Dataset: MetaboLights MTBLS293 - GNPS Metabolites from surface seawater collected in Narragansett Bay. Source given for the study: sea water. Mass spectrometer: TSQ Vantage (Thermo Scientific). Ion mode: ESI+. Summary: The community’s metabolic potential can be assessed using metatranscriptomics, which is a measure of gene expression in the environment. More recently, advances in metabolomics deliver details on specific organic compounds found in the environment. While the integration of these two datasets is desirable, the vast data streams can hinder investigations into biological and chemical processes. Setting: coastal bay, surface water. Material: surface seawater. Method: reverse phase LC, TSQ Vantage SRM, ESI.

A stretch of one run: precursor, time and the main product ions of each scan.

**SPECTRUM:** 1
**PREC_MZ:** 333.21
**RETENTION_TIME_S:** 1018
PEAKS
[109.0176,18]
[123.0456,4]
[126.8375,5]
[134.9839,8]
[161.1165,17]
[162.8581,18]
[197.1901,8]
[203.0278,7]
[259.1016,3]
[269.2278,4]
[279.1691,6]
[285.3309,3]
[287.1933,9]
[288.9498,4]
[297.3064,11]
[305.0576,4]
[312.3756,3]
[315.1470,100]

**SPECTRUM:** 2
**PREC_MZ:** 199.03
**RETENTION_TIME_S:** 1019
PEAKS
[78.8790,19]
[80.8933,50]
[82.9266,97]
[85.8880,31]
[92.9325,37]
[94.9231,51]
[97.0402,77]
[100.0525,41]
[107.1096,48]
[111.0339,51]
[114.0338,22]
[121.0300,61]
[128.0394,23]
[134.9434,18]
[157.9199,100]
[163.1369,21]
[180.0836,18]
[181.0309,37]

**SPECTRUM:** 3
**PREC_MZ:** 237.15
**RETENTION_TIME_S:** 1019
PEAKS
[106.9815,7]
[123.0738,3]
[141.0581,6]
[157.1050,15]
[159.0414,10]
[162.9968,4]
[169.1150,3]
[173.0608,12]
[177.1355,8]
[181.1222,13]
[183.1696,24]
[191.0931,8]
[192.1876,9]
[194.9687,9]
[195.9174,10]
[201.0292,25]
[213.9787,3]
[219.0900,100]

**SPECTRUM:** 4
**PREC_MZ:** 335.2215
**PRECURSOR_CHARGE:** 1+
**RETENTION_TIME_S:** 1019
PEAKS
[148.9961,5]
[182.9903,4]
[203.2468,9]
[205.0818,5]
[225.1831,8]
[231.2367,5]
[233.1944,5]
[243.2179,8]
[251.2834,7]
[259.0680,3]
[267.0845,4]
[271.2282,8]
[276.0768,17]
[281.3116,5]
[289.2601,19]
[299.2229,85]
[299.9722,10]
[317.1830,100]

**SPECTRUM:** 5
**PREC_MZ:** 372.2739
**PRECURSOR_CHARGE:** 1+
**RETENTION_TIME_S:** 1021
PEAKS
[129.9575,3]
[146.8655,2]
[183.1106,3]
[201.0310,7]
[219.0784,17]
[237.0272,47]
[259.0384,7]
[260.0187,2]
[290.0190,3]
[301.1896,50]
[319.0785,100]
[327.1770,3]
[336.9989,22]
[354.2090,5]
[355.0071,4]

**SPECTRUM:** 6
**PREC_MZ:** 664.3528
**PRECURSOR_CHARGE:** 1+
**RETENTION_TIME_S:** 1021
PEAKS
[203.2026,31]
[213.1758,46]
[231.1362,47]
[292.7525,20]
[305.2884,5]
[323.2518,61]
[352.1420,7]
[383.2992,7]
[393.3744,10]
[457.2270,16]
[467.1532,88]
[539.8095,18]
[548.6608,14]
[606.5690,31]
[628.8714,45]
[629.3868,27]
[632.9697,7]
[646.6624,100]

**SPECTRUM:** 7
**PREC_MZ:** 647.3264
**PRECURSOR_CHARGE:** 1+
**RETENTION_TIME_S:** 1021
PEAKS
[277.2030,15]
[286.1276,11]
[411.3354,20]
[431.4430,15]
[439.1619,24]
[440.2504,29]
[517.4028,16]
[535.5659,27]
[549.1957,30]
[569.7325,26]
[583.4468,29]
[589.3802,90]
[593.3403,53]
[601.1554,14]
[610.8672,49]
[615.2574,31]
[628.7139,48]
[629.6265,100]

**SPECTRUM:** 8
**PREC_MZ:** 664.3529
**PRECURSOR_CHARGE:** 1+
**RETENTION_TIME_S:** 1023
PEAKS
[198.9176,12]
[214.2443,12]
[465.2787,21]
[467.3740,11]
[468.3689,100]
[471.0833,3]
[514.7502,19]
[521.2242,8]
[549.2039,42]
[571.1118,20]
[593.6157,12]
[604.7896,11]
[629.1290,14]
[630.0942,18]
[633.1250,9]
[646.4600,29]
[648.0594,31]

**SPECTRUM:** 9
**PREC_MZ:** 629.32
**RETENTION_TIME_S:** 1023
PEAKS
[225.0506,20]
[241.0225,17]
[255.3170,14]
[260.9193,13]
[271.1526,20]
[305.0569,22]
[309.3500,17]
[321.2075,35]
[393.2186,15]
[413.1687,22]
[426.8177,33]
[449.0304,100]
[469.2882,23]
[582.5428,30]
[592.7608,45]
[593.7847,12]
[611.2927,58]
[612.0447,46]

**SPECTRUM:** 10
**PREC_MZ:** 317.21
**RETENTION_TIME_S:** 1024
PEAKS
[161.0511,5]
[181.0477,4]
[185.1580,4]
[187.1405,7]
[189.2092,6]
[197.0630,3]
[200.9675,3]
[203.1393,16]
[205.2517,7]
[214.9622,6]
[229.0810,9]
[253.1804,8]
[263.2916,12]
[271.1877,9]
[275.1080,4]
[276.0609,4]
[281.2403,22]
[299.1815,100]

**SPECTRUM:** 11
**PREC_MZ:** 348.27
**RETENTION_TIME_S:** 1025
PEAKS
[166.8998,13]
[201.0620,10]
[213.2410,12]
[256.1263,15]
[265.2286,50]
[266.2274,22]
[285.1148,12]
[288.0039,9]
[289.3500,9]
[303.1006,15]
[307.0942,24]
[309.1391,10]
[311.9763,9]
[320.3105,16]
[320.9909,17]
[322.6996,9]
[329.2447,12]
[331.1497,100]

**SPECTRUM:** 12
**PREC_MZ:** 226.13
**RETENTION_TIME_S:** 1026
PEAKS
[74.0247,4]
[101.0350,3]
[126.9593,6]
[144.1741,11]
[145.9531,8]
[148.9321,12]
[150.1742,11]
[152.0493,3]
[163.9589,2]
[170.2198,8]
[178.9963,5]
[180.1299,13]
[184.0127,4]
[184.9550,100]
[189.8714,13]
[194.0671,7]
[205.0549,17]
[208.0916,46]

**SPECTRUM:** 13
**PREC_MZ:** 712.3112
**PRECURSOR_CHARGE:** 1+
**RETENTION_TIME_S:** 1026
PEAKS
[446.0366,33]
[495.2576,44]
[552.5017,59]
[632.2910,34]
[633.0108,62]
[656.3508,100]
[665.9456,11]
[672.2814,43]
[676.0834,8]
[695.5834,6]

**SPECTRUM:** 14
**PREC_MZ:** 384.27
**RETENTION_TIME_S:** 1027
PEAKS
[201.2471,21]
[255.1170,12]
[281.2115,18]
[284.2467,11]
[290.1115,11]
[299.0504,21]
[305.9245,21]
[312.1839,40]
[317.1408,100]
[324.3021,34]
[338.2447,20]
[339.0751,10]
[348.2296,17]
[349.1524,34]
[355.1683,22]
[366.1147,32]
[366.9095,18]
[376.0326,13]

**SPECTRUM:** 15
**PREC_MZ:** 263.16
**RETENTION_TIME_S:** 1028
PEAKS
[132.9380,13]
[147.0837,47]
[157.0552,18]
[159.0451,45]
[161.0290,30]
[163.1496,13]
[175.0950,25]
[179.0270,15]
[185.1767,58]
[189.1385,56]
[199.2393,13]
[203.1682,57]
[207.0156,52]
[217.0594,25]
[221.1137,16]
[227.1069,17]
[245.1131,100]
[246.0037,13]

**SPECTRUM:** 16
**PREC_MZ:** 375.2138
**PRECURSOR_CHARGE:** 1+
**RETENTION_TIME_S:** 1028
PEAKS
[187.1815,3]
[225.0555,3]
[228.1517,5]
[245.1230,12]
[247.0670,11]
[259.1891,16]
[263.2141,4]
[278.8539,5]
[286.8534,4]
[301.2285,7]
[305.1146,20]
[331.1738,9]
[334.0697,4]
[339.0934,20]
[340.0827,3]
[347.0842,6]
[357.1743,100]
[358.4229,6]

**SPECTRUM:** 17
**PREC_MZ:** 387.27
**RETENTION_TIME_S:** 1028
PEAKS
[146.9350,9]
[171.1530,4]
[185.1430,5]
[238.9526,4]
[241.0608,3]
[259.0458,12]
[277.1566,57]
[284.8065,4]
[291.3082,2]
[295.1120,34]
[307.1544,2]
[315.2443,4]
[331.2162,4]
[333.2701,18]
[341.0960,2]
[351.3098,29]
[369.2182,100]
[369.9687,2]

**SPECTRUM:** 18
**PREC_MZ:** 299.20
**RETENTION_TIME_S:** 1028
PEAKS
[142.9854,7]
[171.1181,11]
[181.0890,5]
[183.0214,6]
[185.0812,6]
[197.0404,7]
[199.0473,55]
[211.1101,6]
[215.2231,6]
[221.2468,4]
[225.1523,7]
[229.1616,8]
[232.9225,4]
[239.2039,13]
[243.0708,8]
[253.2549,19]
[263.1322,33]
[281.1646,100]

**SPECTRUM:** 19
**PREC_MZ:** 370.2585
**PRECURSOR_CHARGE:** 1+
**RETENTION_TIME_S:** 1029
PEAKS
[185.1262,15]
[187.0107,38]
[189.1998,8]
[201.1276,26]
[203.1221,7]
[243.2577,7]
[253.1351,13]
[258.9268,16]
[263.2209,30]
[281.3237,22]
[299.3222,100]
[317.2933,19]
[324.2217,22]
[325.3510,10]
[328.2028,9]
[334.6564,12]
[335.2346,32]
[353.3154,8]

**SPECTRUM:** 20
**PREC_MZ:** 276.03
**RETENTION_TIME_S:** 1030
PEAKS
[105.1174,5]
[118.9402,19]
[158.9489,5]
[163.0020,5]
[168.9746,4]
[169.9731,7]
[199.0125,10]
[203.1500,7]
[205.1218,4]
[216.1707,13]
[229.2293,8]
[231.2585,4]
[234.8464,100]
[239.2086,8]
[240.1265,9]
[257.1216,39]
[258.0052,53]
[259.0051,28]

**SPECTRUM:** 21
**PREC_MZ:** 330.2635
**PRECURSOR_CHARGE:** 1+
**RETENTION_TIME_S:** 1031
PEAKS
[200.9099,3]
[222.1395,2]
[249.2908,5]
[249.8474,2]
[266.2466,4]
[267.0728,100]
[270.3285,3]
[285.0868,2]
[294.1157,2]
[307.1357,3]
[312.2926,19]
[313.3559,3]

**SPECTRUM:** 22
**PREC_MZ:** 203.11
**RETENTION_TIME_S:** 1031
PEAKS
[95.1115,5]
[97.0198,5]
[104.9032,5]
[105.9058,6]
[124.8419,12]
[130.8854,9]
[133.0976,35]
[143.1751,12]
[145.0727,8]
[147.1812,12]
[149.8947,8]
[156.8871,41]
[159.1663,56]
[161.0252,71]
[169.8729,7]
[174.9888,32]
[185.0913,100]
[186.1289,21]

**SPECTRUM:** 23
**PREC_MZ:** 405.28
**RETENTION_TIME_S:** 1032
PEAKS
[185.0198,7]
[258.1202,5]
[260.9221,7]
[289.1725,12]
[306.9013,7]
[313.0854,5]
[337.8719,3]
[342.3080,6]
[346.3477,9]
[347.3069,10]
[349.0579,6]
[355.2223,8]
[362.8894,7]
[369.1149,4]
[373.3798,16]
[383.0983,9]
[387.1407,100]
[390.3583,9]

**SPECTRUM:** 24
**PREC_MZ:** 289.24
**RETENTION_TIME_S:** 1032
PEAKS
[144.9798,25]
[170.9632,9]
[199.1210,6]
[203.1983,11]
[211.2251,9]
[214.9368,6]
[217.1251,10]
[220.8806,6]
[223.1267,5]
[229.1732,14]
[231.1456,12]
[233.2078,8]
[243.2696,21]
[247.8171,33]
[253.1471,16]
[261.0292,5]
[271.1932,100]
[272.1778,5]

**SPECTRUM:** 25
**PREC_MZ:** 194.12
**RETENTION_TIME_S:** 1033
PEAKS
[57.9340,7]
[99.8902,4]
[134.9500,20]
[152.8808,100]
[166.2132,4]
[170.9135,3]
[176.1329,6]
[177.0689,3]

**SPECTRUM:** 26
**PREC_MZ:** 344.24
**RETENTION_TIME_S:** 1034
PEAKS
[185.1577,9]
[187.9973,23]
[216.1665,8]
[239.0680,30]
[259.2802,7]
[262.1794,23]
[270.0858,16]
[272.8851,14]
[276.8410,12]
[297.8687,16]
[299.1180,46]
[303.0657,18]
[309.0284,42]
[323.1653,16]
[325.3968,7]
[326.1334,100]
[327.1915,33]
[328.3727,8]

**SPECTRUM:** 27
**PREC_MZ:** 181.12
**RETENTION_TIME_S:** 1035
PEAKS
[92.9385,3]
[94.9977,10]
[106.9983,17]
[119.0552,2]
[120.9638,13]
[123.0054,8]
[124.9541,6]
[134.9679,100]
[137.0256,3]
[138.9777,13]
[144.9725,16]
[149.1369,2]
[152.9824,5]
[163.0672,91]

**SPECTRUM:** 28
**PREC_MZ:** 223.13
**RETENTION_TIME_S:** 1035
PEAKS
[149.0146,10]
[159.1785,3]
[163.1409,9]
[167.0666,4]
[172.9921,2]
[176.9717,100]
[181.0802,9]
[181.8675,19]
[185.9629,2]
[187.0731,11]
[202.1277,7]
[203.1751,4]
[204.9765,66]
[210.1943,2]
[210.8437,6]

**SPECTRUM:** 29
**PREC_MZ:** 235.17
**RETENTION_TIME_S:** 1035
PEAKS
[101.0436,3]
[122.9643,4]
[137.0986,3]
[152.9926,3]
[162.9553,3]
[163.9624,5]
[175.0112,5]
[179.0216,100]
[183.2208,3]
[189.1651,5]
[192.9587,17]
[193.9211,24]
[196.9438,4]
[199.0660,4]
[207.1503,3]
[211.7914,5]
[217.0787,31]
[217.8989,11]

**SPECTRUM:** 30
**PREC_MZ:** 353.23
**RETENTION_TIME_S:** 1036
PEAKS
[138.8388,9]
[155.9479,6]
[203.0611,16]
[206.8676,6]
[217.0357,6]
[247.1697,7]
[265.0679,9]
[269.9466,6]
[272.3280,6]
[294.0118,10]
[295.9965,12]
[299.2471,25]
[307.0752,24]
[311.9052,11]
[315.2034,5]
[317.1481,11]
[334.3097,12]
[335.1499,100]

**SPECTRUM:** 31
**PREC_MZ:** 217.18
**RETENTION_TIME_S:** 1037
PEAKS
[72.8837,7]
[111.0881,6]
[122.9354,16]
[131.1173,5]
[144.0002,4]
[147.0539,7]
[155.0706,16]
[155.9174,4]
[161.1566,3]
[170.8096,16]
[172.1074,9]
[173.0918,10]
[174.9254,21]
[175.9282,36]
[189.0320,16]
[196.1805,21]
[199.0752,100]
[199.9872,17]

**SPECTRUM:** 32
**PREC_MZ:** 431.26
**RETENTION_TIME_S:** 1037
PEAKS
[228.0956,4]
[313.1105,9]
[319.0082,3]
[332.1884,12]
[335.3989,4]
[341.4235,4]
[350.2655,6]
[358.0726,6]
[371.3218,100]
[372.1579,16]
[376.8302,11]
[385.1645,4]
[389.9561,5]
[393.0508,7]
[395.0384,20]
[401.0445,7]
[413.0471,18]
[422.7271,4]

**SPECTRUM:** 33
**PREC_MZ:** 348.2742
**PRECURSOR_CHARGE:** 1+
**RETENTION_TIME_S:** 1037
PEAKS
[149.0500,13]
[233.0347,10]
[235.2131,12]
[239.2253,9]
[249.0733,9]
[257.0563,5]
[260.2834,5]
[275.0926,7]
[289.2444,7]
[297.3045,5]
[303.2421,7]
[304.0945,7]
[307.2256,4]
[307.9089,4]
[321.1388,7]
[329.2538,4]
[331.1212,100]
[332.1344,14]

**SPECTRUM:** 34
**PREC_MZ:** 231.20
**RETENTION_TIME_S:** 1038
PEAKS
[81.1108,4]
[126.9943,21]
[144.8918,100]
[149.0459,19]
[157.1210,6]
[159.1392,3]
[171.2237,8]
[174.8989,5]
[184.9162,8]
[186.1127,7]
[188.1145,8]
[189.0074,9]
[195.0117,14]
[198.9860,10]
[202.9244,8]
[209.9132,21]
[213.2116,51]
[214.2303,6]

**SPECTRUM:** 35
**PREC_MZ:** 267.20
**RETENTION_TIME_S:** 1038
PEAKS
[93.1248,3]
[128.9718,3]
[146.9645,3]
[149.1757,5]
[157.0093,3]
[164.9997,3]
[181.1147,5]
[185.1884,8]
[191.1652,3]
[203.2020,10]
[210.9677,6]
[217.2654,5]
[220.9236,5]
[225.2282,3]
[225.9067,3]
[231.0215,11]
[249.2041,100]
[267.2006,11]

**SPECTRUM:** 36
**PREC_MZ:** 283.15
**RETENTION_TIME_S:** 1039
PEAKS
[134.0897,13]
[148.9748,4]
[201.1602,2]
[205.0613,33]
[209.9743,2]
[211.2648,2]
[223.0119,100]
[237.0490,4]
[247.0918,5]
[265.3146,25]

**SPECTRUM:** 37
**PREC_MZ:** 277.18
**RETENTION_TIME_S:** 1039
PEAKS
[108.9828,47]
[145.0641,17]
[146.8860,25]
[149.1134,18]
[163.0150,27]
[173.1974,18]
[184.9524,33]
[193.1712,16]
[199.0131,32]
[217.2039,18]
[227.1468,100]
[235.1502,49]
[235.9167,22]
[241.0655,25]
[245.1888,81]
[259.2773,99]
[261.1301,44]
[272.1898,16]

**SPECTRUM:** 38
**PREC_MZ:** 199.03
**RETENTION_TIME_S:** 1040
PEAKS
[68.9140,13]
[71.9633,8]
[79.0030,8]
[80.9260,17]
[82.9229,40]
[86.0181,9]
[92.9678,17]
[94.9957,17]
[96.9920,40]
[100.0817,10]
[106.9584,23]
[110.9772,13]
[114.0377,12]
[120.9281,18]
[124.9767,9]
[128.0027,10]
[157.9220,40]
[181.0569,100]

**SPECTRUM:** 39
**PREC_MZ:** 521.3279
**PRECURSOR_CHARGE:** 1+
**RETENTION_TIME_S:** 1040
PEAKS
[283.1680,3]
[356.9187,2]
[425.0864,4]
[458.3661,3]
[460.9936,3]
[461.5022,4]
[464.5352,2]
[466.5324,10]
[467.3008,15]
[485.0987,58]
[486.5782,2]
[489.0237,3]
[502.3416,6]
[503.1945,100]
[503.8940,2]

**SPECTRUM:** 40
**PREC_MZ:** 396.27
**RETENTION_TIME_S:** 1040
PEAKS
[235.0644,18]
[247.2697,14]
[249.1378,16]
[255.2395,23]
[270.9846,16]
[284.1840,25]
[285.1722,70]
[289.2917,16]
[298.3214,13]
[307.2992,49]
[317.2728,17]
[325.0996,100]
[336.1035,13]
[337.1027,13]
[342.7444,44]
[343.2615,84]
[361.0365,75]
[378.2338,13]

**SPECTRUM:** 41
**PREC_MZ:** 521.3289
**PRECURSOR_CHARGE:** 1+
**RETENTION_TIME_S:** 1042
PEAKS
[423.2151,6]
[467.4048,5]
[468.2677,11]
[484.9032,3]
[485.5081,4]
[486.1843,41]
[504.1271,100]
[505.0168,3]

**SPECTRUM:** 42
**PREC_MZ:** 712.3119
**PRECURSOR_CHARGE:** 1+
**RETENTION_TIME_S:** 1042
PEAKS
[537.6111,34]
[545.1613,38]
[598.8930,17]
[615.1034,70]
[654.9371,71]
[665.8334,5]
[669.1323,84]
[677.1580,48]
[678.2171,58]
[680.9291,79]
[693.6213,25]
[695.1819,100]
[696.2435,35]

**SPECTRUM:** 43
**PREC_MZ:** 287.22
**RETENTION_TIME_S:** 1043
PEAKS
[148.9698,5]
[159.0380,8]
[214.2137,2]
[233.0636,8]
[240.9449,4]
[249.1345,12]
[251.1149,100]
[255.0671,8]
[259.0736,2]
[267.1483,4]
[269.1130,36]

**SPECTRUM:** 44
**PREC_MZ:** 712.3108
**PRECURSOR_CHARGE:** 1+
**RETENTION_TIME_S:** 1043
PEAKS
[337.2787,7]
[556.6135,12]
[582.4456,12]
[592.0420,5]
[598.6614,20]
[600.5109,23]
[614.2652,60]
[632.3031,100]
[666.2769,11]
[677.3379,22]
[693.7249,20]
[703.6979,10]

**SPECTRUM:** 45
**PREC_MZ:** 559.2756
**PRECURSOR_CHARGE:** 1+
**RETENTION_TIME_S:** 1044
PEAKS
[504.1494,5]
[522.1824,14]
[523.2457,6]
[539.2789,4]
[540.2181,100]
[541.2954,46]
[542.2688,3]

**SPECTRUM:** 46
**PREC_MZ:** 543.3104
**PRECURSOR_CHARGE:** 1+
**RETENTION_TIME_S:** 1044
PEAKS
[399.4755,2]
[400.2676,36]
[418.3449,60]
[489.3946,4]
[506.3862,13]
[507.2935,33]
[524.3760,11]
[525.1914,100]

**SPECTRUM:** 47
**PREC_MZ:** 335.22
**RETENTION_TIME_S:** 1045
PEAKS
[148.8767,15]
[193.1964,2]
[205.2563,9]
[215.1171,3]
[223.2478,5]
[229.2089,2]
[248.8513,3]
[258.9820,10]
[260.8120,3]
[273.0766,4]
[289.0934,5]
[292.9819,2]
[298.9915,45]
[303.2130,5]
[314.0081,6]
[317.0859,100]
[317.8647,4]
[326.7806,8]

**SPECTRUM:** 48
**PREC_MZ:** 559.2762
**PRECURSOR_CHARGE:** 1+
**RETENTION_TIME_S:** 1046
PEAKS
[504.2446,4]
[505.2000,3]
[522.2285,14]
[523.3229,10]
[524.2637,5]
[540.1605,100]
[541.2505,77]
[542.2075,29]
[543.3015,3]

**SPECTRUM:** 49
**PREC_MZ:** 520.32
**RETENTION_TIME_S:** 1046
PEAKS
[333.1732,3]
[377.3197,2]
[397.4742,4]
[419.0329,3]
[421.2282,3]
[456.9459,3]
[465.4304,6]
[466.3199,17]
[481.9594,3]
[482.8856,4]
[484.1688,55]
[502.1803,100]

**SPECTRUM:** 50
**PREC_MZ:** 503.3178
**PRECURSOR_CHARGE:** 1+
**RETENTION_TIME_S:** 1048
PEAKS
[466.2581,22]
[467.3301,42]
[484.2020,7]
[485.1431,100]

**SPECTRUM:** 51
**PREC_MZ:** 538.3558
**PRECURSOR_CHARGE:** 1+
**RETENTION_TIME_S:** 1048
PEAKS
[487.3084,3]
[504.0621,5]
[504.7035,4]
[505.2305,25]
[522.1684,14]
[523.0566,100]

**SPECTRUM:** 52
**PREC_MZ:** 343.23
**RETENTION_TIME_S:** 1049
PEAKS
[141.0531,5]
[195.1155,7]
[197.0075,5]
[209.0361,5]
[211.1636,9]
[213.0888,9]
[225.2509,5]
[227.0138,7]
[229.2103,6]
[231.0754,8]
[255.1538,12]
[273.0052,8]
[279.2191,8]
[289.2191,15]
[307.2507,29]
[322.1188,5]
[322.8477,6]
[325.2184,100]

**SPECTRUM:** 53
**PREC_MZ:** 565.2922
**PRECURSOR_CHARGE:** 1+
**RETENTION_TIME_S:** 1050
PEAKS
[363.1616,3]
[413.4328,4]
[468.2075,4]
[483.9622,6]
[486.4909,4]
[493.0865,4]
[503.1507,12]
[504.2036,9]
[520.3265,2]
[521.0780,10]
[522.2894,4]
[528.3304,9]
[529.5190,13]
[534.1607,5]
[545.0436,19]
[546.2917,96]
[547.2344,100]
[548.3911,31]

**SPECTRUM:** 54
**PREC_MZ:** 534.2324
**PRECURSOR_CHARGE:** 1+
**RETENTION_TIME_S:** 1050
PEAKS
[207.0423,14]
[265.1850,22]
[413.0659,4]
[471.0369,100]
[472.1893,2]
[498.4393,4]
[503.2961,2]
[517.2125,2]
[524.6537,2]

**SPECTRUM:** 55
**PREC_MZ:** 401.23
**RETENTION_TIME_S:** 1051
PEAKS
[143.0324,2]
[215.1892,3]
[216.8851,7]
[220.2460,3]
[285.1804,27]
[291.1658,2]
[303.2883,17]
[313.1321,4]
[331.0769,44]
[354.2289,2]
[355.0548,11]
[365.2361,15]
[366.2286,3]
[382.1461,4]
[383.1405,100]
[384.3600,5]
[391.9348,6]

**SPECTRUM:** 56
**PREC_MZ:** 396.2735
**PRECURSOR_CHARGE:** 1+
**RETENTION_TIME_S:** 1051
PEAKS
[185.1635,7]
[213.1082,10]
[220.0709,11]
[228.2267,7]
[248.9741,8]
[253.2109,12]
[284.8730,14]
[289.8418,7]
[308.2675,27]
[323.2931,10]
[326.3302,49]
[344.1151,100]
[355.9402,14]
[360.1340,9]
[361.1285,12]
[362.0066,19]
[379.2756,39]
[388.0654,7]

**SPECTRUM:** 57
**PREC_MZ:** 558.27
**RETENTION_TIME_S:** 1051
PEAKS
[504.2621,6]
[522.3517,16]
[539.2200,9]
[540.2672,100]
[541.2301,14]

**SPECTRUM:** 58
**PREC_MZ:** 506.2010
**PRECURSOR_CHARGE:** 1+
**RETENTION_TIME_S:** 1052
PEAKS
[378.0981,4]
[422.2528,3]
[448.0719,7]
[450.2849,2]
[470.9143,100]
[474.2835,2]
[482.6530,7]
[487.3439,5]
[488.3297,28]
[488.8515,50]
[504.2739,5]

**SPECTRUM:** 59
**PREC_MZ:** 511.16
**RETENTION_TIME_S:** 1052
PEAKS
[148.9507,17]
[189.0052,3]
[206.9860,13]
[231.9931,3]
[246.9566,10]
[265.0200,100]
[265.9879,2]
[287.0354,17]
[287.8145,2]
[305.1556,16]
[453.1922,13]
[458.5210,2]
[465.0514,3]
[465.8182,6]
[475.0187,3]
[482.9066,3]
[492.9728,8]

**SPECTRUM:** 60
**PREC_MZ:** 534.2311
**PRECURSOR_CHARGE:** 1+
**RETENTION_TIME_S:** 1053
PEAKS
[208.0767,12]
[265.1417,33]
[265.9811,34]
[336.2111,4]
[363.3304,8]
[412.7988,3]
[413.7554,7]
[434.9046,5]
[435.4065,5]
[455.3641,2]
[456.9583,4]
[471.2307,9]
[472.0954,100]
[474.9613,4]
[499.2039,26]
[517.2817,14]
[518.3292,7]
[519.2990,3]

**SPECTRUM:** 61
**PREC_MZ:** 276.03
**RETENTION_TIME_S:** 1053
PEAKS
[132.8502,2]
[163.0052,3]
[184.8972,2]
[186.0000,2]
[198.9987,100]
[203.1473,2]
[215.2118,10]
[216.1410,4]
[221.1813,3]
[227.2659,3]
[233.2689,3]
[234.1951,15]
[234.8332,59]
[247.2502,3]
[252.7459,3]
[257.0854,14]
[258.1085,8]
[258.8330,6]

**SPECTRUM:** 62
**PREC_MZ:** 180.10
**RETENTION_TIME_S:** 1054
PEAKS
[152.0079,100]
[164.9795,11]

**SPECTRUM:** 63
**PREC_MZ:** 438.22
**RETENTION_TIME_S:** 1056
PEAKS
[126.9555,12]
[255.2020,19]
[273.0236,43]
[282.1254,31]
[284.1635,15]
[292.1295,9]
[346.8147,39]
[350.2116,27]
[351.0907,10]
[364.7643,16]
[373.2652,19]
[391.3446,32]
[391.9899,100]
[393.2142,15]
[405.9533,21]
[406.7383,10]
[419.7597,40]
[421.3021,23]

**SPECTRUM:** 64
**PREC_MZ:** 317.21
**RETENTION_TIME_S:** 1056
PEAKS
[161.1448,3]
[173.1031,6]
[183.1671,5]
[203.2127,5]
[205.2393,4]
[211.2473,5]
[215.2394,7]
[229.2082,8]
[231.1347,3]
[233.1705,4]
[237.1555,4]
[245.1615,4]
[253.2268,14]
[263.3095,7]
[271.1001,14]
[275.8462,5]
[281.1868,20]
[299.0959,100]

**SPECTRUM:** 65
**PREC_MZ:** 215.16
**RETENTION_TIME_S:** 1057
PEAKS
[88.0002,3]
[94.9995,10]
[129.1392,4]
[131.0154,11]
[141.1145,7]
[157.0152,6]
[169.0156,7]
[171.0425,6]
[173.0560,18]
[173.9165,6]
[178.8950,4]
[179.8828,3]
[183.0875,6]
[187.1822,15]
[188.1758,4]
[197.0074,100]
[198.0216,16]
[202.8432,6]

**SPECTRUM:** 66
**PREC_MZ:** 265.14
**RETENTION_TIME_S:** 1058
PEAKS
[99.8572,28]
[129.9346,10]
[131.0333,10]
[137.0859,11]
[148.9060,20]
[161.1320,7]
[199.1887,9]
[206.9766,66]
[215.1628,13]
[220.2157,10]
[223.0185,17]
[229.0617,26]
[231.9009,15]
[233.2890,29]
[244.2041,20]
[246.3027,7]
[247.0459,100]
[250.2800,7]

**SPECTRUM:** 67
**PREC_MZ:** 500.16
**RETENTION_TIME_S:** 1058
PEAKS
[145.0000,6]
[219.0453,9]
[250.0051,37]
[277.2427,88]
[295.0970,69]
[339.1245,10]
[362.9497,16]
[428.2427,31]
[446.2116,21]
[459.1737,38]
[481.1923,100]
[481.8199,63]
[483.2795,73]

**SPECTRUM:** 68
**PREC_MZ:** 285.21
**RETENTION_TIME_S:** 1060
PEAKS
[138.9140,2]
[142.0429,5]
[198.0440,7]
[201.0781,6]
[222.2256,3]
[225.0348,5]
[227.2286,3]
[239.0125,11]
[240.0876,6]
[241.8144,4]
[249.0714,3]
[267.0560,100]
[268.1571,3]
[276.2916,2]

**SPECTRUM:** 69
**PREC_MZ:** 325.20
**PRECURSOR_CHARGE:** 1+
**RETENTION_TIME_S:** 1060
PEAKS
[154.9510,4]
[212.0848,4]
[213.0436,3]
[262.9548,5]
[268.0942,21]
[269.1330,100]
[279.2237,5]
[289.3220,2]
[307.1228,28]

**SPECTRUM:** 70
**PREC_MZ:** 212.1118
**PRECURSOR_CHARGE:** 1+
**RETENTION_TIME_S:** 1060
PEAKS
[105.1022,3]
[119.0664,2]
[125.0863,3]
[167.1936,3]
[170.1498,9]
[170.8759,4]
[174.1142,7]
[180.1191,3]
[194.0576,8]
[195.0437,4]
[200.2312,100]
[203.1717,3]

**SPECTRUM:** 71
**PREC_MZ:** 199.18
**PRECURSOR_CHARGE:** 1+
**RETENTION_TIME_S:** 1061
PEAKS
[68.9855,5]
[82.0743,5]
[82.8841,6]
[83.9853,4]
[94.0521,4]
[96.0250,4]
[97.1126,7]
[98.1216,10]
[107.8727,3]
[111.9303,3]
[113.9837,3]
[114.9488,4]
[121.9101,5]
[125.1037,3]
[126.0762,3]
[157.9450,100]
[162.8842,3]
[181.0179,18]

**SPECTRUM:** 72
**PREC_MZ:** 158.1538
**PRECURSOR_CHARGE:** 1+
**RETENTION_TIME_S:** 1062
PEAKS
[57.9849,2]
[101.9356,100]
[102.9844,73]
[116.0221,6]
[117.0238,8]
[131.0547,2]

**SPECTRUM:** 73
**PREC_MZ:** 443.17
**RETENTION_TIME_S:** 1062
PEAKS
[270.0808,25]
[279.2054,23]
[291.2514,25]
[298.7757,25]
[316.2328,36]
[319.2813,29]
[326.3298,36]
[329.1623,25]
[355.3333,22]
[357.3090,50]
[361.4154,26]
[379.0234,29]
[397.1596,61]
[398.0962,39]
[406.2415,41]
[407.1269,36]
[425.2849,100]
[434.2945,68]

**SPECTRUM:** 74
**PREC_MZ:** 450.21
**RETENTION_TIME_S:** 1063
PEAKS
[200.8318,16]
[217.2452,27]
[219.1193,15]
[232.2553,16]
[254.1867,100]
[297.3475,17]
[323.2063,36]
[351.9527,25]
[357.0810,19]
[358.0673,21]
[403.0746,12]
[405.1366,29]
[415.0010,19]
[417.3395,17]
[418.0744,13]
[419.7390,31]
[431.1473,13]
[432.1752,28]
